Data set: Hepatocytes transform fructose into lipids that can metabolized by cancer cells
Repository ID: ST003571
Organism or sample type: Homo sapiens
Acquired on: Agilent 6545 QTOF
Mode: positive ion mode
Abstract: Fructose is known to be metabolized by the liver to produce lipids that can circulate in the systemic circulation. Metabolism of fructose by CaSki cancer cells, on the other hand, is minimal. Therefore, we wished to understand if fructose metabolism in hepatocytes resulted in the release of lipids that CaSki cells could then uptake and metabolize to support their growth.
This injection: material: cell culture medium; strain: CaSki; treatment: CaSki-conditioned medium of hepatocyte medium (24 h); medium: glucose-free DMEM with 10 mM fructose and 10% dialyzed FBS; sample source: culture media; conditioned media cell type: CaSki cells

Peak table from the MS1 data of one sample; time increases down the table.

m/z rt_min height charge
279.3 4.76 6.2e2 -
425.3 4.77 4.3e2 -
434.8 4.78 4.2e2 -
1040.6 4.79 3.1e2 -
257.3 4.81 3.0e2 -
591.4 4.82 4.0e2 -
764.8 4.82 2.9e2 -
484.4 4.83 3.9e2 -
528.4 4.83 3.4e2 -
788.5 4.83 2.7e2 -
996.6 4.85 4.1e2 -
572.4 4.86 2.9e2 -
214.9 4.88 3.4e2 -
1342.7 4.89 4.1e2 -
547.4 4.90 4.9e2 -
257.3 4.90 2.8e2 -
704.9 4.90 4.0e2 -
634.5 4.91 4.2e2 -
952.6 4.92 4.7e2 1
892.5 4.92 4.2e2 -
1518.6 4.92 2.2e2 -
484.4 4.94 3.4e2 -
616.5 4.94 2.9e2 -
333.0 4.95 5.5e2 -
469.4 4.95 5.1e2 -
672.4 4.98 3.1e2 -
281.3 5.00 3.8e2 -
543.3 5.00 3.7e2 -
908.6 5.01 4.8e2 -
284.3 5.03 4.9e2 -
236.9 5.03 2.7e2 -
363.3 5.04 3.4e2 -
321.2 5.04 3.1e2 -
380.3 5.05 5.5e2 -
458.3 5.06 6.1e2 -
286.3 5.07 5.0e2 -
864.5 5.07 4.8e2 -
239.1 5.08 3.4e2 -
1474.7 5.09 2.8e2 -
214.9 5.10 4.2e2 -
865.5 5.10 2.6e2 -
543.3 5.11 3.7e2 -
1078.8 5.14 3.1e2 -
820.5 5.16 5.4e2 -
484.4 5.16 4.7e2 -
1474.7 5.16 3.2e2 -
512.4 5.18 3.2e2 -
462.8 5.18 2.8e2 -
610.8 5.20 3.2e2 -
257.3 5.20 4.6e2 -
313.3 5.20 2.7e2 -
821.5 5.21 2.5e2 -
363.3 5.22 2.8e2 -
704.9 5.23 3.9e2 -
644.5 5.23 3.8e2 -
390.9 5.24 4.5e2 -
776.5 5.24 4.0e2 -
786.8 5.24 3.5e2 -
299.3 5.25 3.9e2 -
1496.6 5.25 3.4e2 -
440.4 5.26 3.0e2 -
616.5 5.28 3.2e2 -
528.4 5.29 3.7e2 -
263.2 5.30 2.8e2 -
1012.7 5.31 2.4e2 -
864.5 5.32 3.3e2 -
1078.8 5.33 3.3e2 -
660.5 5.33 3.2e2 -
786.8 5.34 3.8e2 -
515.4 5.34 3.6e2 -
600.5 5.35 6.2e2 -
257.3 5.35 3.8e2 -
908.6 5.35 2.8e2 -
672.4 5.36 3.7e2 -
1518.6 5.36 2.5e2 -
521.3 5.38 3.9e2 -
462.8 5.38 3.1e2 -
792.8 5.39 7.1e2 -
732.4 5.39 3.2e2 -
214.9 5.39 4.3e2 -
702.5 5.39 4.3e2 -
610.8 5.42 3.5e2 -
588.8 5.43 4.2e2 -
572.4 5.44 3.7e2 -
615.5 5.44 3.8e2 -
390.9 5.44 3.7e2 -
556.4 5.45 5.9e2 -
515.4 5.46 3.7e2 -
528.4 5.46 3.5e2 -
434.8 5.46 3.1e2 -
316.3 5.48 4.1e2 -
820.5 5.49 3.5e2 -
892.5 5.49 4.4e2 -
1276.7 5.52 3.4e2 -
512.4 5.53 6.0e2 -
1342.7 5.53 4.2e2 -
440.4 5.53 3.4e2 -
616.5 5.54 4.3e2 -
952.6 5.55 2.8e2 -
214.9 5.58 3.8e2 -
792.8 5.59 7.1e2 -
543.3 5.60 3.3e2 -
322.2 5.62 4.3e2 -
299.3 5.62 3.6e2 -
257.3 5.62 2.9e2 -
462.8 5.63 3.4e2 -
468.4 5.64 7.2e2 -
936.6 5.67 3.3e2 -
786.8 5.68 2.9e2 -
616.5 5.68 3.0e2 -
792.8 5.70 6.2e2 -
527.4 5.70 4.6e2 -
556.4 5.70 4.5e2 -
1166.7 5.73 4.4e2 -
543.3 5.73 3.1e2 -
484.4 5.74 3.9e2 -
1496.6 5.74 2.7e2 -
499.3 5.74 2.6e2 -
660.5 5.76 3.4e2 -
864.5 5.77 3.8e2 -
257.3 5.77 2.9e2 -
634.5 5.77 2.8e2 -
336.3 5.78 5.5e2 -
704.9 5.78 2.6e2 -
286.3 5.78 7.2e2 -
293.3 5.78 6.3e2 -
434.8 5.78 3.2e2 -
1342.7 5.78 3.2e2 -
263.2 5.78 2.7e2 -
299.3 5.79 4.1e2 -
672.4 5.79 3.8e2 -
424.4 5.80 4.7e2 -
908.6 5.80 3.6e2 -
501.4 5.81 5.0e2 -
572.4 5.82 4.2e2 -
1518.6 5.82 2.9e2 -
512.4 5.83 4.9e2 -
515.4 5.83 3.4e2 -
314.3 5.83 5.0e2 -
1012.7 5.85 2.7e2 -
483.4 5.86 4.4e2 -
439.4 5.87 3.6e2 -
786.8 5.88 2.6e2 -
421.4 5.89 3.6e2 -
902.8 5.90 3.2e2 -
792.8 5.91 7.4e2 -
484.4 5.91 4.2e2 -
864.5 5.91 3.6e2 -
462.8 5.96 4.6e2 -
820.5 5.96 2.8e2 -
660.5 5.96 2.8e2 -
468.4 5.97 5.4e2 -
394.4 5.97 6.4e2 -
776.5 5.98 2.8e2 -
357.4 6.01 4.4e2 -
902.8 6.01 3.3e2 -
464.4 6.01 2.9e2 -
1012.7 6.01 2.6e2 -
660.5 6.02 3.7e2 -
310.3 6.02 6.2e2 -
952.6 6.02 2.7e2 -
424.4 6.03 5.9e2 -
786.8 6.03 3.1e2 -
328.4 6.05 6.1e2 -
936.6 6.07 3.4e2 -
820.5 6.07 3.2e2 -
321.2 6.08 4.2e2 -
333.3 6.09 3.7e2 -
628.4 6.12 3.2e2 -
543.3 6.12 2.9e2 -
716.4 6.14 4.7e2 -
805.5 6.15 2.7e2 -
257.3 6.16 3.4e2 -
363.3 6.17 4.6e2 -
660.5 6.17 3.2e2 -
464.4 6.17 2.6e2 -
214.9 6.17 4.5e2 -
264.9 6.17 3.9e2 -
377.3 6.18 5.3e2 -
616.5 6.18 4.0e2 -
776.5 6.18 3.0e2 -
1342.7 6.19 3.9e2 -
455.5 6.19 3.5e2 -
380.3 6.20 4.7e2 -
634.5 6.20 3.2e2 -
220.2 6.21 7.2e2 -
337.3 6.21 6.7e2 -
764.8 6.21 2.9e2 -
515.4 6.22 3.2e2 -
501.4 6.24 3.7e2 -
310.3 6.26 2.9e2 -
358.4 6.28 3.0e2 -
319.3 6.30 4.6e2 -
744.5 6.30 2.4e2 -
350.3 6.31 2.6e2 -
484.4 6.31 4.1e2 -
836.8 6.31 3.2e2 -
521.3 6.31 2.9e2 -
790.6 6.31 2.4e2 -
672.4 6.32 4.1e2 -
786.8 6.32 2.9e2 -
440.4 6.32 2.7e2 -
776.5 6.33 3.3e2 -
614.5 6.34 5.6e2 -
658.5 6.35 4.9e2 -
902.8 6.35 3.2e2 -
489.2 6.36 3.8e2 -
506.2 6.36 3.2e2 -
632.8 6.36 3.2e2 -
511.2 6.37 3.5e2 -
1012.7 6.38 4.0e2 -
634.5 6.39 3.1e2 -
321.2 6.41 5.1e2 -
264.9 6.41 3.3e2 -
501.4 6.43 3.4e2 -
936.6 6.43 3.3e2 -
786.8 6.43 3.1e2 -
849.5 6.48 3.3e2 -
616.5 6.49 3.3e2 -
515.4 6.49 3.1e2 -
374.3 6.50 5.4e2 -
257.3 6.51 3.8e2 -
952.6 6.51 3.4e2 -
486.3 6.51 4.8e2 -
453.4 6.51 4.4e2 -
263.2 6.51 3.0e2 -
632.8 6.51 2.8e2 -
836.8 6.52 3.2e2 -
660.6 6.52 3.1e2 -
678.5 6.53 3.2e2 -
382.4 6.53 3.0e2 -
484.4 6.54 3.9e2 -
546.4 6.54 2.7e2 -
902.8 6.54 2.5e2 -
500.4 6.55 4.2e2 -
936.6 6.55 3.8e2 -
864.5 6.56 4.0e2 -
776.5 6.56 3.4e2 -
440.4 6.56 3.1e2 -
237.1 6.58 4.3e2 -
1342.7 6.61 3.6e2 -
528.4 6.62 4.1e2 -
1012.7 6.62 2.9e2 -
996.6 6.65 3.0e2 -
214.9 6.65 3.9e2 -
390.9 6.66 4.7e2 -
678.5 6.66 3.4e2 -
434.8 6.68 4.7e2 -
293.3 6.69 5.5e2 -
616.5 6.70 3.4e2 -
908.6 6.70 4.7e2 -
527.4 6.71 3.6e2 -
439.4 6.72 3.9e2 -
257.3 6.74 4.1e2 -
820.5 6.74 3.8e2 -
483.4 6.74 3.7e2 -
952.6 6.75 3.9e2 -
722.5 6.75 3.2e2 -
425.2 6.75 3.1e2 -
968.8 6.76 7.0e2 -
1012.7 6.80 3.4e2 -
543.3 6.81 3.5e2 -
499.3 6.81 3.4e2 -
321.2 6.82 5.6e2 -
678.5 6.82 2.8e2 -
672.4 6.83 3.8e2 -
501.4 6.83 3.4e2 -
456.8 6.83 3.1e2 -
512.3 6.84 4.1e2 -
634.5 6.84 3.3e2 -
936.6 6.84 3.3e2 -
732.4 6.84 2.9e2 -
498.3 6.85 7.0e2 -
588.8 6.85 3.8e2 -
660.5 6.85 3.4e2 -
573.9 6.85 2.6e2 -
836.8 6.88 2.6e2 -
440.4 6.89 3.1e2 -
264.9 6.89 4.6e2 -
501.4 6.90 2.9e2 -
528.4 6.92 2.8e2 -
257.3 6.94 3.8e2 -
1298.7 6.94 3.4e2 -
952.6 6.94 2.8e2 -
412.9 6.95 5.8e2 -
1012.7 6.96 3.4e2 -
836.8 6.98 2.8e2 -
632.8 7.03 3.3e2 -
427.4 7.04 4.6e2 -
572.4 7.04 4.0e2 -
498.3 7.05 3.7e2 -
1298.7 7.06 2.7e2 -
411.2 7.07 4.7e2 -
394.4 7.07 4.5e2 -
1342.7 7.08 3.7e2 -
786.8 7.08 2.9e2 -
616.5 7.09 4.4e2 -
390.9 7.09 3.6e2 -
425.2 7.09 3.4e2 -
501.4 7.09 3.3e2 -
936.6 7.10 3.0e2 -
776.5 7.11 3.0e2 -
805.5 7.11 2.6e2 -
952.6 7.12 3.6e2 -
672.4 7.12 3.5e2 -
440.4 7.12 3.2e2 -
257.3 7.13 3.1e2 -
264.9 7.14 4.9e2 -
528.4 7.14 4.2e2 -
820.5 7.14 3.8e2 -
434.8 7.16 4.4e2 -
634.5 7.19 2.9e2 -
632.8 7.21 3.9e2 -
776.5 7.22 3.1e2 -
1166.7 7.23 4.9e2 -
484.4 7.23 3.7e2 -
292.3 7.23 3.5e2 -
902.8 7.23 2.8e2 -
892.5 7.24 4.8e2 -
610.8 7.24 4.6e2 -
1342.7 7.25 3.2e2 -
264.9 7.26 3.8e2 -
616.5 7.28 3.3e2 -
1298.7 7.31 3.4e2 -
704.5 7.31 3.3e2 -
848.6 7.31 2.9e2 -
588.8 7.33 2.7e2 -
473.4 7.33 3.6e2 -
564.6 7.33 2.9e2 -
521.3 7.36 3.3e2 -
456.8 7.36 2.6e2 -
236.9 7.38 3.1e2 -
632.8 7.38 2.6e2 -
697.3 7.41 6.1e2 1
804.6 7.41 4.4e2 -
696.4 7.42 4.5e2 -
628.5 7.43 3.8e2 -
847.5 7.43 3.2e2 -
952.6 7.43 3.1e2 -
835.2 7.44 4.0e2 -
581.2 7.44 3.2e2 -
861.5 7.44 3.0e2 -
874.5 7.47 3.2e2 -
628.5 7.47 3.2e2 -
616.5 7.48 3.8e2 -
430.4 7.48 5.1e2 -
660.6 7.48 3.5e2 -
1012.7 7.49 3.0e2 -
340.4 7.49 2.8e2 -
792.8 7.51 7.2e2 -
588.8 7.51 3.5e2 -
1100.8 7.51 3.4e2 -
760.6 7.52 3.4e2 -
528.9 7.52 3.3e2 -
425.2 7.52 2.8e2 -
1342.7 7.54 3.3e2 -
420.3 7.55 3.7e2 -
584.5 7.56 4.0e2 -
1320.7 7.57 3.2e2 -
281.3 7.58 3.4e2 -
952.6 7.58 3.1e2 -
849.5 7.58 2.8e2 -
678.5 7.59 3.4e2 -
808.8 7.61 2.8e2 -
786.8 7.62 2.9e2 -
634.5 7.63 3.0e2 -
257.3 7.65 4.8e2 -
776.5 7.65 3.4e2 -
1012.7 7.65 2.8e2 -
716.6 7.65 2.7e2 -
430.4 7.66 7.0e2 -
441.4 7.68 3.4e2 -
537.5 7.68 3.0e2 -
354.3 7.69 5.0e2 -
1320.7 7.69 3.4e2 -
540.4 7.70 5.4e2 -
672.4 7.70 3.7e2 -
521.3 7.72 3.2e2 -
936.6 7.73 3.2e2 -
390.9 7.74 4.1e2 -
1364.6 7.76 3.1e2 -
434.8 7.77 4.7e2 -
660.5 7.79 3.5e2 -
572.4 7.81 4.2e2 -
757.4 7.81 2.8e2 -
770.5 7.82 4.6e2 -
484.4 7.82 4.3e2 -
496.4 7.82 5.4e2 -
588.8 7.83 3.8e2 -
704.5 7.83 2.5e2 -
756.4 7.84 5.9e2 -
610.8 7.84 4.7e2 -
1320.7 7.84 3.7e2 -
672.4 7.86 3.3e2 -
440.4 7.86 3.0e2 -
1188.7 7.86 2.9e2 -
616.5 7.87 3.8e2 -
285.2 7.87 4.9e2 -
1012.7 7.90 4.4e2 -
456.8 7.91 3.3e2 -
